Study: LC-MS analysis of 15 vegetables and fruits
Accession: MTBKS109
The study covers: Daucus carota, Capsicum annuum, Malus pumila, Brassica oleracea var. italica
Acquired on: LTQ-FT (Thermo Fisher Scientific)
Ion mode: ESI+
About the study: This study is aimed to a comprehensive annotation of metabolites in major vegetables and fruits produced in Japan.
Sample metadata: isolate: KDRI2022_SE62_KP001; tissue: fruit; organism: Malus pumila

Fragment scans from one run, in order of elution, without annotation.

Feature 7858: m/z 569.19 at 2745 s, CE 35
436.97 = 999
551.10 = 931
407.26 = 515
533.24 = 182
332.97 = 163
317.02 = 145
419.14 = 145
473.16 = 127
485.26 = 125
452.56 = 124
431.05 = 106
438.27 = 104
335.38 = 99
559.90 = 99

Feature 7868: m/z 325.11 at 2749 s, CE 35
268.14 = 999
269.16 = 205
288.84 = 95
212.08 = 40
307.27 = 27
270.98 = 22

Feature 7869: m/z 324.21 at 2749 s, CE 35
268.16 = 999
212.16 = 35

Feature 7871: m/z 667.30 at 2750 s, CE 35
636.29 = 999
511.21 = 554
635.29 = 452
510.18 = 418
453.30 = 155
650.37 = 98
479.29 = 97
632.28 = 97
452.35 = 96
618.23 = 94
649.71 = 83
478.14 = 64
600.45 = 60
608.31 = 48

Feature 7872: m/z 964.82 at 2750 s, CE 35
964.81 = 999
905.53 = 785
917.43 = 596
699.67 = 544
892.50 = 502
956.95 = 364
847.70 = 347
909.39 = 340
722.29 = 296
764.21 = 289
784.25 = 182
947.80 = 165
659.46 = 165
928.69 = 137

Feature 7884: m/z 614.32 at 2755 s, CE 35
596.51 = 999
524.31 = 905
548.92 = 586
595.64 = 467
565.28 = 239
444.78 = 218
307.67 = 218
349.26 = 211
473.12 = 205
481.93 = 201
233.07 = 189
504.94 = 180
329.28 = 172
463.30 = 172

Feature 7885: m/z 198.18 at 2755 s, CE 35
82.87 = 999
96.89 = 857
68.90 = 451
94.91 = 414
80.88 = 407
106.95 = 386
120.94 = 338
179.88 = 317
92.89 = 312
111.00 = 280
99.97 = 251
128.03 = 230
78.84 = 210
113.93 = 209

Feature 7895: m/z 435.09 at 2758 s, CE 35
303.08 = 999
273.01 = 184
255.09 = 44
416.32 = 23

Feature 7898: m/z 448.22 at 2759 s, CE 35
430.28 = 999
367.11 = 946
268.52 = 760
429.35 = 631
251.03 = 537
269.15 = 494
279.44 = 341
384.91 = 335
232.83 = 307
283.32 = 226
336.07 = 218
431.19 = 200
358.41 = 199
335.31 = 167

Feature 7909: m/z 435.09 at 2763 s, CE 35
303.11 = 999
273.15 = 58
416.29 = 20

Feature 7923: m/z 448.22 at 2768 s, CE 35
268.95 = 999
430.72 = 536
367.11 = 438
430.07 = 437
403.05 = 272
233.06 = 174
385.35 = 121
205.17 = 82
382.06 = 78
252.87 = 77
349.16 = 75
323.12 = 57
272.40 = 54
413.05 = 50

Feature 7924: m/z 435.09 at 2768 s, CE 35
303.07 = 999
416.28 = 87
417.31 = 28
273.06 = 21

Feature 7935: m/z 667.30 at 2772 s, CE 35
635.28 = 999
510.19 = 109
452.26 = 107
617.27 = 49
496.14 = 32
591.25 = 27

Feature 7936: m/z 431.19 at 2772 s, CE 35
413.18 = 999
377.14 = 699
395.32 = 604
412.40 = 433
358.92 = 257
385.29 = 162
366.77 = 142
305.24 = 109
283.17 = 108
363.33 = 95
353.07 = 92
277.25 = 91
317.31 = 87
383.21 = 76

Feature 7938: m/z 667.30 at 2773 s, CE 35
636.26 = 999
635.33 = 657
511.29 = 110
510.18 = 101
452.25 = 88
453.28 = 87
618.39 = 49
617.18 = 40
496.04 = 37
478.07 = 25
592.27 = 22

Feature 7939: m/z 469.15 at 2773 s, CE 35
307.08 = 999
349.06 = 209
289.15 = 190
335.18 = 158
451.21 = 153
425.14 = 146
305.08 = 122
336.14 = 71
291.25 = 68
409.08 = 63
379.12 = 56
369.33 = 53
251.15 = 47
367.33 = 45

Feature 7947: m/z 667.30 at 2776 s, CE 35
635.25 = 999
452.34 = 124
510.17 = 110
617.33 = 60
496.08 = 32
478.12 = 27
591.19 = 22

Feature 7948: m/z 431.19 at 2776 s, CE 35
413.08 = 999
395.15 = 428
377.09 = 359
395.80 = 168
335.07 = 141
268.39 = 113
385.41 = 96
279.11 = 93
269.32 = 89
280.39 = 88
414.02 = 83
369.23 = 68
394.08 = 65
232.89 = 64

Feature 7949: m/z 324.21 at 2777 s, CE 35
268.15 = 999
211.98 = 28

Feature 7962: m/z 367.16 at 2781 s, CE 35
349.26 = 999
309.29 = 161
348.37 = 159
307.11 = 104
279.11 = 92
281.02 = 77
253.00 = 62
276.85 = 58
331.26 = 56
322.00 = 54
321.11 = 48
204.03 = 47
208.98 = 46
255.14 = 43

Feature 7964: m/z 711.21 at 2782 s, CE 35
421.15 = 999
301.04 = 977
283.08 = 243
255.06 = 88
541.23 = 84
590.92 = 70
559.02 = 65
439.24 = 47
693.42 = 40
579.04 = 39
648.30 = 28
683.41 = 26
682.02 = 21
379.32 = 21

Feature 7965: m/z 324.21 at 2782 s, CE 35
268.15 = 999
212.16 = 36

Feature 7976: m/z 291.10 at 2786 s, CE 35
274.07 = 999
246.08 = 194
248.13 = 43
245.37 = 35
189.03 = 26

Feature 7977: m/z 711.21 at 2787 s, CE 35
421.09 = 999
301.12 = 943
283.12 = 209
255.06 = 80
692.96 = 73
403.07 = 70
558.90 = 68
667.30 = 44
692.10 = 39
315.09 = 32
516.04 = 32
541.29 = 31
379.05 = 29
516.94 = 29

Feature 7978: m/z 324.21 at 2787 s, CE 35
268.17 = 999
212.01 = 33

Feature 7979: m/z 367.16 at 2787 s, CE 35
349.21 = 999
307.14 = 169
323.25 = 101
331.33 = 89
309.30 = 79
337.06 = 72
279.09 = 64
255.33 = 61
276.83 = 57
204.69 = 54
301.07 = 54
293.09 = 51
321.20 = 50
266.87 = 50

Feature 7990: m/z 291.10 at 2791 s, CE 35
274.01 = 999
245.94 = 205
248.13 = 48
189.08 = 33
230.06 = 26
131.00 = 22

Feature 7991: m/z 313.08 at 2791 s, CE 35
269.07 = 999

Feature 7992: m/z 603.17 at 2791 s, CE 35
313.14 = 999
269.07 = 174
585.54 = 52
515.28 = 48
441.34 = 39
457.02 = 30
584.42 = 30
558.82 = 30

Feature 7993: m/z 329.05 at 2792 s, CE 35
285.12 = 999
252.91 = 291
311.14 = 279
139.02 = 247
310.23 = 167
282.95 = 156
239.11 = 137
250.89 = 114
207.03 = 92
190.84 = 47
255.04 = 45
284.46 = 36
174.86 = 36
240.98 = 33
